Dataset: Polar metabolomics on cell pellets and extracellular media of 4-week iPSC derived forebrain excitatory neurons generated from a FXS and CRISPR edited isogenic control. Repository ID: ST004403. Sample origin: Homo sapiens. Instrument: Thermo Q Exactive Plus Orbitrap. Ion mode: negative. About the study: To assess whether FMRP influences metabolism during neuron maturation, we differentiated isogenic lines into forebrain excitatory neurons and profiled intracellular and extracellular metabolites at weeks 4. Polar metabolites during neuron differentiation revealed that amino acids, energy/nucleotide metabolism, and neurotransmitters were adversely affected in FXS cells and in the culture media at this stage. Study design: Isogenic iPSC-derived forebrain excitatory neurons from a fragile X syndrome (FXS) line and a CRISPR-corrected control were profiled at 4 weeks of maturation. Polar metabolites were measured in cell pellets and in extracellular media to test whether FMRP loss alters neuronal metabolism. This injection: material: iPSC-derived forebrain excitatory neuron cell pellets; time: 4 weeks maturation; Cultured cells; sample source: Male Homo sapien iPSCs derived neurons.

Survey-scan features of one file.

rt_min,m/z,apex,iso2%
8.64,159.029,1.4e5,-
8.64,243.075,8.8e4,-
8.66,427.125,9.2e4,-
8.66,123.992,8.8e4,-
8.66,226.048,6.5e4,-
8.66,151.039,6.4e4,-
8.66,130.060,5.7e4,-
8.68,132.024,3.5e5,-
8.68,132.036,2.7e5,-
8.68,174.116,1.7e5,-
8.68,343.020,1.4e5,44
8.68,343.127,1.1e5,-
8.68,155.065,1.0e5,-
8.68,329.061,9.6e4,-
8.68,74.992,9.5e4,-
8.68,132.045,6.7e4,-
8.68,98.060,6.4e4,-
8.68,98.973,5.2e4,-
8.71,393.095,1.7e5,2
8.71,126.030,9.6e4,-
8.71,172.009,8.1e4,-
8.71,127.075,6.7e4,-
8.71,126.055,6.7e4,-
8.71,151.076,5.9e4,-
8.73,80.964,3.8e5,-
8.73,136.043,3.8e5,-
8.73,205.960,1.6e5,-
8.73,108.055,1.0e5,-
8.73,91.049,6.1e4,-
8.73,93.044,5.3e4,-
8.75,287.050,4.5e5,1
8.75,154.011,3.2e5,-
8.75,133.026,2.3e5,-
8.75,526.133,8.7e4,-
8.75,343.091,7.0e4,-
8.75,100.003,5.6e4,-
8.76,272.054,1.2e5,-
8.76,576.162,6.8e4,-
8.78,131.035,4.9e5,30
8.78,122.035,4.7e5,-
